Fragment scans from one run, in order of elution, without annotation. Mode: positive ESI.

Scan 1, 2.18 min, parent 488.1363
{488.1371, 100}  {245.0692, 89}  {244.0698, 80}  {120.0469, 79}  {341.1000, 73}
{217.0783, 51}  {263.0765, 40}  {116.0371, 31}  {147.0381, 26}  {342.1030, 20}
{216.0700, 19}  {406.1403, 16}  {316.1111, 14}  {86.0681, 12}  {130.0146, 9}
{121.0490, 9}  {291.0994, 9}  {246.0740, 9}  {183.1041, 9}  {211.0913, 8}
{339.1140, 8}  {215.0872, 8}  {227.0451, 7}  {357.1266, 7}  {104.0225, 7}
{198.0637, 7}  {263.1099, 6}  {212.0786, 6}  {329.1330, 6}  {311.1250, 6}
{243.0764, 6}  {218.0842, 6}  {126.0213, 5}  {84.0156, 5}  {321.1040, 5}
{436.1370, 4}

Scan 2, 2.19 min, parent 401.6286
{244.0681, 100}  {84.0527, 39}  {147.0360, 31}  {299.1339, 22}  {136.0382, 21}
{129.0657, 19}  {227.0445, 19}  {130.0135, 15}  {396.1643, 13}  {197.0770, 11}
{261.0582, 9}  {245.0700, 9}  {181.0866, 8}  {233.0704, 8}  {84.0166, 8}
{281.1272, 7}  {86.0684, 7}  {155.0756, 6}  {183.1019, 6}  {217.0649, 5}
{182.0814, 5}  {115.0526, 4}  {200.0896, 4}  {169.0894, 4}  {282.1107, 3}
{266.1022, 3}  {119.0148, 3}  {271.1471, 3}  {247.0840, 3}  {172.0975, 3}
{183.0667, 3}  {219.0918, 3}  {101.0767, 3}  {300.1252, 2}  {360.1036, 2}
{297.1214, 2}

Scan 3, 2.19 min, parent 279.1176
{116.0366, 100}  {129.0660, 56}  {84.0522, 29}  {230.0913, 28}  {86.0680, 27}
{256.1003, 11}  {117.0399, 8}  {208.1068, 7}  {84.0164, 4}  {270.1164, 4}
{212.0844, 4}  {231.0950, 4}  {130.0707, 3}  {183.1009, 3}  {185.1153, 3}
{213.1046, 3}  {110.0369, 3}  {101.0761, 2}  {197.1132, 2}  {210.1071, 2}
{228.1132, 2}  {213.0701, 2}  {227.0811, 2}  {177.0558, 2}  {229.1001, 2}
{120.0458, 2}  {263.1109, 2}  {139.0511, 2}  {168.0679, 2}  {195.0624, 2}
{238.0961, 2}  {248.1151, 2}  {127.0480, 2}  {152.1017, 2}  {87.0694, 2}
{138.0856, 2}

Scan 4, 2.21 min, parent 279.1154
{116.0356, 100}  {129.0648, 55}  {84.0529, 35}  {230.0898, 28}  {86.0681, 21}
{208.1062, 10}  {256.0993, 9}  {117.0383, 9}  {84.0164, 8}  {183.0992, 5}
{270.1123, 4}  {210.1051, 4}  {185.1178, 4}  {212.0856, 4}  {231.0949, 3}
{139.0436, 3}  {195.0603, 3}  {130.0707, 3}  {110.0392, 3}  {138.0891, 3}
{213.0990, 3}  {257.1017, 3}  {181.0847, 2}  {199.1019, 2}  {111.0573, 2}
{87.0697, 2}  {197.1055, 2}  {226.0994, 2}  {263.1088, 2}  {101.0781, 2}
{155.0754, 2}  {136.0343, 2}  {253.0654, 2}  {120.0481, 2}  {184.1039, 2}
{248.1147, 2}

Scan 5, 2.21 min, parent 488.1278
{244.0652, 100}  {488.1283, 98}  {245.0657, 81}  {341.0951, 79}  {120.0445, 59}
{217.0760, 54}  {147.0347, 28}  {216.0676, 24}  {406.1320, 18}  {342.0961, 17}
{86.0668, 16}  {486.1687, 16}  {246.0690, 15}  {130.0115, 13}  {198.0609, 11}
{291.0972, 11}  {218.0781, 10}  {110.0375, 9}  {126.0184, 9}  {150.0490, 8}
{84.0148, 8}  {387.1246, 8}  {227.0413, 7}  {183.0977, 7}  {212.0718, 6}
{407.1364, 6}  {339.1086, 6}  {197.0743, 6}  {116.0349, 6}  {98.0282, 6}
{121.0485, 5}  {129.0647, 5}  {357.1112, 5}  {286.1002, 5}  {263.0739, 5}
{230.0809, 5}

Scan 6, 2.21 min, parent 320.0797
{155.0375, 100}  {127.0491, 99}  {320.0802, 45}  {263.0705, 40}  {86.0669, 35}
{120.0460, 15}  {205.0651, 14}  {244.1039, 14}  {84.0520, 14}  {129.0663, 13}
{110.0362, 12}  {156.0386, 12}  {201.0710, 12}  {84.0165, 11}  {264.0765, 10}
{143.0783, 9}  {166.0435, 8}  {130.0264, 7}  {159.0692, 7}  {128.0545, 6}
{286.0968, 6}  {85.0538, 6}  {148.0187, 6}  {267.0447, 5}  {303.0551, 5}
{157.0410, 5}  {284.0510, 4}  {197.0761, 4}  {116.0335, 4}  {207.0545, 4}
{221.0849, 4}  {230.1087, 4}  {150.0473, 4}  {185.1199, 4}  {233.0343, 4}
{156.0148, 4}

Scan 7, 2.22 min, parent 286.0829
{215.0805, 100}  {243.0683, 82}  {213.0291, 76}  {86.0662, 66}  {84.0148, 39}
{133.0216, 35}  {120.0439, 35}  {197.0734, 28}  {102.0206, 25}  {87.0260, 21}
{244.0697, 21}  {88.0080, 15}  {214.0297, 13}  {216.0832, 11}  {217.0767, 11}
{106.0166, 11}  {84.0502, 11}  {245.0631, 10}  {225.0617, 10}  {230.0547, 10}
{198.0758, 9}  {115.0513, 8}  {129.0267, 7}  {244.0999, 7}  {98.9743, 7}
{129.0608, 7}  {206.0777, 6}  {195.0568, 6}  {200.0559, 6}  {130.0468, 6}
{217.0204, 6}  {171.0273, 6}  {116.0348, 5}  {87.0667, 5}  {223.0934, 5}
{115.9977, 5}

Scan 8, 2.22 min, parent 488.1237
{488.1237, 100}  {245.0636, 99}  {244.0639, 96}  {341.0914, 87}  {217.0747, 63}
{120.0445, 48}  {147.0340, 26}  {406.1268, 18}  {86.0663, 16}  {342.0946, 16}
{486.1638, 14}  {216.0647, 14}  {246.0672, 13}  {130.0109, 12}  {291.0948, 11}
{243.0701, 10}  {227.0427, 9}  {218.0769, 9}  {126.0164, 8}  {198.0599, 8}
{229.0573, 7}  {102.0215, 6}  {357.1078, 6}  {311.1169, 6}  {183.1000, 6}
{201.0709, 6}  {315.0836, 5}  {197.0741, 5}  {339.1034, 5}  {84.0157, 5}
{212.0694, 5}  {387.1234, 5}  {136.0343, 4}  {261.0759, 4}  {116.0333, 4}
{263.1058, 4}

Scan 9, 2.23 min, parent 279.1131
{84.0517, 100}  {84.0146, 88}  {116.0344, 67}  {129.0656, 64}  {86.0661, 52}
{110.0369, 39}  {130.0697, 28}  {230.0902, 27}  {197.1111, 23}  {136.0340, 22}
{235.0592, 22}  {143.0729, 21}  {121.0453, 20}  {197.0791, 20}  {196.0622, 19}
{123.0560, 18}  {98.0301, 17}  {226.0516, 16}  {213.0296, 16}  {231.0498, 15}
{255.0797, 15}  {120.0459, 15}  {254.0829, 15}  {237.0707, 14}  {130.0279, 14}
{228.0751, 14}  {245.0738, 14}  {102.0231, 13}  {139.0522, 13}  {165.0547, 13}
{130.0472, 13}  {147.0319, 13}  {166.0177, 12}  {91.9917, 12}  {115.0528, 12}
{155.0730, 12}

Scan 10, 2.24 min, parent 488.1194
{244.0621, 100}  {245.0614, 86}  {488.1195, 81}  {341.0898, 74}  {120.0428, 61}
{217.0730, 52}  {147.0326, 34}  {86.0656, 22}  {342.0889, 15}  {130.0108, 14}
{406.1266, 13}  {126.0168, 11}  {216.0628, 10}  {315.0809, 9}  {243.0647, 8}
{84.0149, 8}  {486.1596, 7}  {246.0643, 7}  {263.1062, 6}  {212.0671, 6}
{339.0995, 6}  {116.0340, 6}  {84.0494, 6}  {218.0763, 6}  {291.0928, 5}
{121.0447, 5}  {110.0356, 5}  {436.1277, 5}  {150.0454, 5}  {201.0638, 5}
{226.0542, 5}  {227.0375, 5}  {98.0272, 4}  {387.1150, 4}  {311.1128, 4}
{129.0627, 4}

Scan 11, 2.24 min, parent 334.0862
{86.0659, 100}  {219.0724, 72}  {263.0672, 72}  {187.0908, 58}  {215.0786, 50}
{169.0490, 23}  {141.0604, 23}  {334.0857, 18}  {120.0433, 16}  {110.0363, 15}
{220.0757, 13}  {173.0774, 11}  {118.0482, 10}  {142.0778, 9}  {233.1013, 9}
{221.0393, 8}  {264.0708, 8}  {216.0851, 7}  {84.0149, 7}  {201.0673, 7}
{332.1259, 7}  {227.0414, 6}  {87.0676, 6}  {84.0512, 5}  {116.0349, 5}
{250.0308, 5}  {249.0315, 4}  {188.0925, 4}  {314.1218, 4}  {155.0704, 4}
{166.0377, 4}  {197.0739, 3}  {129.0611, 3}  {245.0688, 3}  {130.0117, 3}
{306.0388, 3}

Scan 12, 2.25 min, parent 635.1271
{136.0328, 100}  {215.0775, 78}  {421.0546, 70}  {181.0437, 44}  {344.0855, 34}
{292.0475, 33}  {635.1295, 26}  {326.0793, 15}  {422.0578, 13}  {118.0472, 9}
{137.0367, 9}  {341.0887, 8}  {216.0802, 8}  {209.0309, 8}  {202.0288, 6}
{293.0498, 6}  {84.0134, 6}  {258.0010, 6}  {146.9993, 6}  {275.0257, 5}
{119.0111, 5}  {195.0195, 4}  {345.0894, 4}  {167.0323, 4}  {241.0169, 4}
{258.0360, 4}  {264.0596, 3}  {230.0732, 3}  {129.0604, 3}  {314.0822, 3}
{101.0372, 3}  {182.0472, 3}  {404.0351, 3}  {618.1116, 3}  {164.0211, 3}
{244.0617, 2}

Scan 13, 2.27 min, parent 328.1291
{229.0872, 100}  {328.1281, 24}  {197.0690, 12}  {230.0905, 12}  {169.0815, 8}
{86.0644, 7}  {185.1084, 5}  {116.0310, 2}  {183.0938, 2}  {136.0314, 2}
{198.0710, 2}  {213.0967, 2}  {231.0988, 2}  {110.0329, 2}  {129.0592, 1}
{84.0115, 1}  {132.0583, 1}  {215.0725, 1}  {98.0249, 1}  {84.0500, 1}

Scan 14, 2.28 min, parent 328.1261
{229.0855, 100}  {328.1255, 22}  {197.0676, 13}  {230.0878, 12}  {169.0799, 11}
{86.0640, 3}  {183.0925, 3}  {185.1051, 2}  {211.0805, 2}  {198.0704, 2}
{231.0916, 2}  {132.0590, 2}  {195.0559, 1}  {170.0826, 1}  {213.0957, 1}
{98.0237, 1}  {136.0303, 1}

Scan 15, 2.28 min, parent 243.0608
{132.0582, 100}  {197.0672, 90}  {86.0635, 74}  {84.0118, 57}  {243.0608, 48}
{198.0706, 9}  {133.0607, 6}  {129.0236, 5}  {225.0557, 5}  {120.0405, 3}
{144.0567, 3}  {87.0654, 3}  {141.0159, 2}  {130.0067, 2}  {113.0299, 2}
{110.0340, 2}  {226.0582, 2}  {217.0695, 1}  {129.0547, 1}

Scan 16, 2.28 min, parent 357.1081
{86.0636, 100}  {129.0582, 58}  {226.0513, 55}  {84.0475, 40}  {148.0120, 39}
{84.0129, 38}  {102.0179, 28}  {229.0505, 27}  {261.0685, 24}  {115.0474, 22}
{110.0344, 21}  {217.0704, 19}  {201.0628, 18}  {339.1038, 16}  {243.0620, 15}
{215.0730, 13}  {189.0664, 12}  {130.0091, 11}  {197.0655, 11}  {183.0924, 11}
{120.0377, 11}  {143.0708, 10}  {227.0351, 10}  {322.0797, 10}  {186.0648, 9}
{213.0589, 9}  {213.0826, 8}  {342.1486, 8}  {198.0704, 8}  {147.0293, 8}
{116.0315, 8}  {211.0818, 8}  {262.0675, 8}  {247.0740, 7}  {132.0569, 7}
{294.0978, 7}

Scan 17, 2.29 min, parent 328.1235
{229.0836, 100}  {328.1234, 30}  {197.0663, 17}  {169.0795, 14}  {195.0514, 11}
{230.0868, 10}  {139.0760, 4}  {183.0931, 3}  {231.0949, 3}  {167.0649, 2}
{86.0634, 2}  {198.0701, 2}  {132.0574, 2}  {211.0775, 2}  {116.0286, 1}
{136.0293, 1}  {126.0106, 1}  {284.1097, 1}

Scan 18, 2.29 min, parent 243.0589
{197.0667, 100}  {132.0568, 92}  {86.0633, 87}  {84.0114, 62}  {243.0581, 48}
{198.0699, 9}  {225.0525, 6}  {130.0078, 5}  {133.0578, 4}  {144.0533, 4}
{120.0377, 4}  {129.0235, 3}  {87.0647, 3}  {110.0302, 2}  {141.0185, 2}
{75.0338, 2}  {113.0330, 2}  {129.0605, 2}  {100.0024, 1}  {180.0492, 1}

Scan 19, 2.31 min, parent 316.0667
{272.0497, 100}  {229.0815, 41}  {188.0328, 21}  {200.0853, 17}  {104.0137, 17}
{112.0463, 13}  {183.0644, 12}  {213.0186, 12}  {273.0508, 11}  {255.0288, 8}
{227.0398, 6}  {141.0543, 6}  {202.0268, 5}  {230.0845, 5}  {195.0131, 5}
{157.0542, 4}  {183.0878, 4}  {86.0616, 4}  {292.0734, 4}  {185.0298, 3}
{153.0153, 3}  {115.0448, 3}  {140.0326, 3}  {84.0114, 2}  {129.0573, 2}
{189.0335, 2}  {120.0389, 2}  {201.0869, 2}  {84.0475, 2}  {164.0376, 2}
{212.0364, 2}  {228.0448, 2}  {244.0637, 2}  {193.0230, 1}  {174.0802, 1}
{175.0605, 1}

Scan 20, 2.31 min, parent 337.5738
{244.0514, 100}  {143.0690, 75}  {147.0256, 20}  {233.0544, 19}  {130.0039, 18}
{171.0561, 16}  {261.0411, 14}  {136.0286, 13}  {227.0299, 12}  {245.0536, 11}
{84.0108, 9}  {110.0313, 7}  {268.0805, 5}  {144.0713, 4}  {244.0863, 4}
{234.0575, 3}  {115.0450, 3}  {226.0498, 3}  {101.0333, 2}  {119.0066, 2}
{84.0465, 2}  {129.0560, 2}  {330.0790, 2}  {172.0593, 2}  {246.0560, 2}
{147.0619, 2}  {262.0415, 2}  {120.0380, 2}  {240.0499, 2}  {166.0395, 1}
{245.0856, 1}  {298.0591, 1}  {228.0331, 1}  {137.0309, 1}  {102.0164, 1}
{198.0619, 1}

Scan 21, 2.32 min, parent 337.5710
{244.0499, 100}  {143.0678, 73}  {147.0244, 20}  {233.0522, 18}  {171.0547, 18}
{130.0034, 16}  {261.0383, 14}  {227.0281, 13}  {245.0520, 10}  {136.0277, 9}
{84.0099, 7}  {144.0709, 7}  {268.0787, 5}  {110.0295, 4}  {234.0544, 3}
{115.0424, 3}  {226.0502, 3}  {129.0550, 2}  {101.0312, 2}  {262.0421, 2}
{202.0531, 2}  {120.0401, 2}  {84.0463, 2}  {148.0259, 2}  {119.0049, 1}
{172.0564, 1}  {217.0636, 1}  {169.0395, 1}  {246.0528, 1}  {330.0757, 1}
{169.0775, 1}  {228.0324, 1}  {312.0500, 1}  {166.0375, 1}  {104.0140, 1}

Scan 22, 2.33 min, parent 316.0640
{272.0472, 100}  {229.0799, 34}  {129.0565, 28}  {200.0836, 24}  {130.0040, 22}
{273.0480, 22}  {188.0317, 20}  {112.0453, 20}  {84.0090, 17}  {183.0619, 17}
{120.0361, 15}  {104.0145, 14}  {84.0468, 13}  {213.0158, 11}  {115.0452, 10}
{227.0393, 9}  {147.0256, 9}  {255.0256, 8}  {86.0613, 8}  {102.0156, 7}
{195.0090, 7}  {141.0514, 7}  {140.0331, 6}  {230.0802, 6}  {244.0558, 6}
{240.0595, 5}  {222.0504, 5}  {180.0478, 5}  {183.0869, 5}  {292.0709, 5}
{202.0247, 5}  {157.0560, 4}  {125.0264, 4}  {101.0312, 4}  {274.0499, 4}
{110.0310, 4}

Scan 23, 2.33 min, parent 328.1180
{215.0683, 100}  {328.1176, 24}  {216.0704, 13}  {86.0612, 11}  {183.0881, 11}
{211.0740, 11}  {185.1024, 5}  {229.0796, 5}  {118.0422, 2}  {126.0100, 2}
{183.0502, 2}  {184.0914, 2}  {213.0911, 2}  {217.0747, 1}  {169.0762, 1}
{120.0364, 1}  {212.0816, 1}  {84.0466, 1}  {98.0223, 1}  {244.0849, 1}

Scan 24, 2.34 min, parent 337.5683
{244.0475, 100}  {143.0664, 75}  {147.0238, 21}  {171.0526, 16}  {130.0028, 16}
{233.0496, 15}  {136.0263, 14}  {245.0504, 13}  {227.0262, 12}  {261.0347, 12}
{244.0831, 10}  {110.0286, 10}  {84.0095, 9}  {144.0699, 7}  {84.0454, 7}
{226.0504, 5}  {129.0536, 5}  {101.0314, 4}  {268.0743, 3}  {312.0482, 3}
{147.0605, 3}  {120.0358, 3}  {217.0597, 3}  {130.0388, 3}  {262.0432, 2}
{86.0619, 2}  {115.0421, 2}  {202.0534, 2}  {245.0866, 2}  {240.0490, 2}
{91.0162, 2}  {166.0371, 2}  {330.0698, 2}  {116.0273, 2}  {246.0478, 2}
{137.0288, 2}

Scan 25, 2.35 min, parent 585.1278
{344.0658, 100}  {585.1277, 39}  {345.0684, 16}  {86.0600, 16}  {242.0667, 14}
{199.0387, 13}  {227.0246, 11}  {131.0686, 10}  {229.0398, 8}  {226.0413, 8}
{486.0913, 5}  {197.0609, 5}  {183.0479, 4}  {198.0552, 4}  {225.0466, 4}
{208.0269, 3}  {438.1273, 3}  {214.0818, 3}  {101.0301, 3}  {84.0082, 3}
{115.0421, 3}  {325.0777, 2}  {148.0066, 2}  {247.0454, 2}  {169.0733, 2}
{468.0890, 2}  {472.0818, 2}  {326.0634, 2}  {339.0888, 2}  {152.0513, 2}
{102.0145, 2}  {346.0692, 2}  {230.0419, 2}  {371.0647, 1}  {118.0412, 1}
{243.0691, 1}

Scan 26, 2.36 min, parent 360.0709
{217.0581, 100}  {245.0451, 64}  {263.0495, 43}  {116.0258, 42}  {120.0340, 40}
{360.0697, 31}  {229.0752, 14}  {218.0603, 14}  {247.0269, 10}  {246.0472, 10}
{86.0600, 10}  {158.0610, 6}  {264.0520, 6}  {104.0119, 5}  {189.0572, 4}
{84.0442, 4}  {128.0599, 4}  {230.0781, 3}  {148.0218, 3}  {129.0541, 3}
{102.0139, 3}  {126.0053, 3}  {171.0500, 2}  {110.0269, 2}  {230.0603, 2}
{121.0355, 2}  {330.0933, 2}  {117.0305, 2}  {201.0392, 2}  {201.0496, 2}
{229.0213, 2}  {84.0095, 2}  {244.0468, 2}  {213.0564, 2}  {143.0633, 2}
{98.0203, 2}

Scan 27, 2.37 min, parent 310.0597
{244.0799, 100}  {104.0106, 82}  {84.0442, 21}  {120.0339, 20}  {217.0573, 20}
{147.0580, 15}  {245.0600, 14}  {129.0520, 12}  {245.0796, 12}  {130.0360, 11}
{286.0666, 10}  {226.0740, 9}  {246.0821, 4}  {106.0045, 4}  {116.0258, 3}
{101.0667, 3}  {105.0136, 3}  {86.0598, 3}  {199.0457, 3}  {310.0552, 2}
{300.0616, 2}  {201.0344, 2}  {227.0658, 2}  {279.0202, 2}  {148.0588, 2}
{183.0853, 2}  {181.0353, 1}  {229.0208, 1}  {85.0491, 1}  {153.0475, 1}
{182.0709, 1}  {115.0417, 1}  {195.0379, 1}  {206.0287, 1}  {218.0547, 1}
{301.0664, 1}

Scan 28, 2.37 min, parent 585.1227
{344.0629, 100}  {585.1232, 19}  {345.0656, 18}  {86.0589, 16}  {242.0649, 13}
{227.0224, 12}  {199.0365, 11}  {229.0375, 7}  {131.0683, 7}  {244.0429, 5}
{226.0401, 4}  {208.0246, 3}  {197.0577, 3}  {183.0444, 3}  {181.0274, 3}
{84.0074, 3}  {247.0414, 2}  {486.0923, 2}  {115.0416, 2}  {102.0139, 2}
{225.0436, 2}  {326.0570, 2}  {228.0253, 2}  {101.0296, 2}  {325.0722, 2}
{209.0202, 2}  {468.0814, 2}  {214.0808, 2}  {472.0771, 2}  {243.0659, 1}
{346.0737, 1}  {340.0698, 1}  {169.0708, 1}  {118.0367, 1}  {148.0058, 1}
{152.0531, 1}

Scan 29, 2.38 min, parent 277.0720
{211.0672, 100}  {86.0582, 89}  {244.0408, 62}  {84.0069, 50}  {129.9986, 46}
{183.0812, 39}  {227.0217, 32}  {147.0196, 22}  {197.0561, 21}  {169.0692, 18}
{115.0400, 17}  {245.0439, 13}  {190.0684, 11}  {212.0681, 9}  {98.0183, 9}
{184.0833, 9}  {129.0508, 6}  {102.0126, 6}  {228.0262, 6}  {87.0617, 5}
{215.0680, 4}  {197.0932, 4}  {126.0054, 3}  {116.0234, 3}  {264.1095, 3}
{101.0617, 3}  {120.0302, 3}  {100.0334, 3}  {198.0564, 3}  {131.0035, 3}
{204.0597, 3}  {84.0416, 3}  {110.0264, 3}  {181.0297, 3}  {148.0238, 3}
{151.0668, 3}

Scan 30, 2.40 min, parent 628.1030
{415.0688, 100}  {416.0712, 22}  {284.0204, 14}  {155.0211, 14}  {186.0533, 11}
{127.0356, 9}  {628.1041, 9}  {243.0444, 5}  {214.0389, 5}  {141.0461, 4}
{187.0012, 4}  {197.0548, 4}  {256.0356, 3}  {159.0159, 3}  {169.0320, 3}
{417.0728, 3}  {132.0496, 2}  {497.0563, 2}  {397.0635, 2}  {86.0580, 2}
{302.0258, 2}  {285.0248, 2}  {156.0242, 2}  {311.0570, 1}  {102.0116, 1}
{524.0834, 1}  {261.0482, 1}  {120.0317, 1}  {244.0431, 1}  {318.0493, 1}
{514.1007, 1}

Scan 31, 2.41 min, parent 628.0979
{415.0652, 100}  {416.0676, 19}  {155.0198, 12}  {284.0181, 12}  {628.0983, 9}
{186.0521, 9}  {127.0340, 7}  {243.0430, 5}  {141.0455, 4}  {214.0373, 4}
{187.0002, 3}  {417.0698, 3}  {197.0536, 3}  {159.0135, 3}  {497.0523, 2}
{397.0611, 2}  {132.0478, 2}  {169.0307, 2}  {256.0331, 2}  {86.0566, 2}
{285.0206, 2}  {244.0380, 1}  {318.0473, 1}  {311.0596, 1}  {302.0240, 1}
{524.0779, 1}  {261.0472, 1}  {514.0969, 1}  {102.0101, 1}  {156.0223, 1}

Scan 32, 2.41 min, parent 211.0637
{211.0633, 100}  {86.0566, 12}  {154.0119, 10}  {183.0782, 8}  {155.0921, 5}
{98.0157, 5}  {138.0719, 4}  {114.0425, 2}  {139.0747, 2}  {155.0176, 1}
{127.0342, 1}  {153.0123, 1}  {99.0192, 1}  {194.0476, 1}  {185.0870, 1}

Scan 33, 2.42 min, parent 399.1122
{229.0681, 100}  {351.0718, 48}  {266.0140, 45}  {183.0784, 25}  {230.0719, 13}
{86.0565, 13}  {352.0753, 10}  {171.0456, 8}  {84.0059, 7}  {267.0172, 6}
{143.0597, 6}  {201.0464, 6}  {238.0301, 5}  {286.0702, 5}  {116.0218, 5}
{168.9935, 4}  {183.0073, 4}  {141.0088, 4}  {284.0898, 4}  {127.0348, 3}
{379.0539, 3}  {397.0641, 3}  {399.1148, 3}  {184.0840, 2}  {215.0579, 2}
{96.0021, 2}  {211.0621, 2}  {155.0200, 1}  {239.0856, 1}  {113.0226, 1}
{353.0762, 1}  {185.0577, 1}  {231.0759, 1}  {289.0498, 1}  {268.0203, 1}

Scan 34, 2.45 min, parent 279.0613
{120.0286, 100}  {86.0560, 19}  {121.0321, 12}  {279.0618, 10}  {84.0040, 7}
{166.0177, 6}  {103.0089, 5}  {167.0199, 3}  {132.0446, 3}  {232.0211, 3}
{233.0696, 2}  {87.0585, 2}  {231.0226, 1}  {201.0442, 1}

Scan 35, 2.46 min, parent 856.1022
{284.0108, 100}  {856.1023, 80}  {643.0750, 58}  {155.0158, 39}  {397.0518, 30}
{369.0673, 20}  {644.0787, 18}  {256.0271, 15}  {186.0474, 15}  {285.0129, 14}
{127.0310, 14}  {709.1095, 10}  {610.0804, 8}  {300.0349, 6}  {496.0814, 6}
{215.0523, 6}  {852.1446, 5}  {398.0534, 5}  {247.0305, 5}  {197.0489, 5}
{497.0386, 5}  {468.0951, 5}  {185.0901, 4}  {229.0633, 4}  {169.0272, 4}
{853.1480, 4}  {244.0323, 4}  {141.0414, 4}  {710.1093, 4}  {214.0331, 4}
{370.0685, 4}  {383.0400, 4}  {243.0346, 3}  {652.1473, 3}  {611.0793, 3}
{645.0770, 3}

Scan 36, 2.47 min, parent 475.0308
{229.0603, 100}  {218.9894, 13}  {230.0632, 11}  {171.0037, 9}  {246.9735, 4}
{158.9904, 2}  {104.0041, 2}  {125.9991, 2}  {152.9995, 2}  {343.9885, 1}
{183.0728, 1}  {231.0641, 1}  {219.9922, 1}

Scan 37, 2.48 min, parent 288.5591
{110.0197, 100}  {116.0170, 77}  {251.0451, 42}  {223.0612, 36}  {86.0536, 24}
{178.0574, 23}  {252.0476, 8}  {111.0222, 5}  {117.0198, 5}  {224.0632, 4}
{161.0384, 4}  {138.0040, 4}  {83.0186, 3}  {95.0141, 3}  {206.0425, 3}
{179.0602, 3}  {93.0000, 3}  {211.0556, 2}  {183.0705, 2}  {155.0238, 2}
{181.0324, 2}  {87.0558, 1}  {234.0244, 1}  {253.0493, 1}

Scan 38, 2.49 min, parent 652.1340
{244.0269, 100}  {440.0689, 38}  {652.1318, 20}  {409.1120, 16}  {169.0604, 15}
{147.0116, 14}  {245.0283, 12}  {310.0838, 10}  {213.0698, 10}  {441.0712, 10}
{197.0443, 9}  {185.0856, 9}  {427.0791, 7}  {381.1278, 5}  {410.1144, 4}
{129.9912, 4}  {227.0062, 4}  {229.0589, 3}  {86.0530, 3}  {211.0553, 3}
{183.0701, 2}  {311.0864, 2}  {428.0848, 1}  {280.0034, 1}  {246.0295, 1}
{170.0624, 1}  {553.1076, 1}  {186.0880, 1}  {506.1263, 1}  {148.0130, 1}
{371.0039, 1}  {214.0734, 1}

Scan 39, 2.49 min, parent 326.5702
{244.0265, 100}  {86.0529, 42}  {185.0855, 41}  {169.0602, 21}  {147.0110, 19}
{213.0711, 18}  {227.0071, 18}  {128.0487, 18}  {129.9901, 14}  {245.0176, 14}
{197.0425, 12}  {217.0348, 10}  {310.0799, 10}  {84.0020, 9}  {143.0536, 7}
{213.0302, 5}  {120.0236, 5}  {116.0159, 5}  {185.0478, 5}  {147.9932, 4}
{183.0694, 4}  {268.0536, 4}  {211.0555, 4}  {115.0344, 4}  {215.0500, 4}
{101.0222, 3}  {186.0892, 3}  {311.0894, 3}  {198.0377, 3}  {191.0648, 3}
{102.0043, 3}  {171.0413, 3}  {141.0392, 3}  {214.0694, 3}  {167.0484, 2}
{200.0609, 2}

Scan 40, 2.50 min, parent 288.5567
{110.0188, 100}  {116.0161, 98}  {251.0432, 55}  {223.0594, 45}  {86.0528, 29}
{178.0560, 21}  {252.0450, 9}  {117.0182, 6}  {111.0209, 5}  {224.0622, 5}
{161.0379, 5}  {138.0028, 5}  {83.0177, 3}  {183.0688, 3}  {95.0132, 3}
{211.0543, 3}  {206.0397, 2}  {87.0559, 2}  {217.0572, 2}  {179.0575, 2}
{92.9990, 2}  {181.0296, 2}  {155.0221, 1}

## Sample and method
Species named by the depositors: Homo sapiens
MS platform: maXis
Preparation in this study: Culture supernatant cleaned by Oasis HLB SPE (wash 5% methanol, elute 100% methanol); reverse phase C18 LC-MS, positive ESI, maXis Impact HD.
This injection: method: C18 reverse phase, positive ESI, maXis Impact HD; setting: aerobic; material: culture supernatant; strain: Lactobacillus crispatus 125-2-CHN; extract: SPE, 100% methanol elution; medium: tryptic soy broth
Title: HMP cultures full set
Keywords: bacteria, cultures, gut
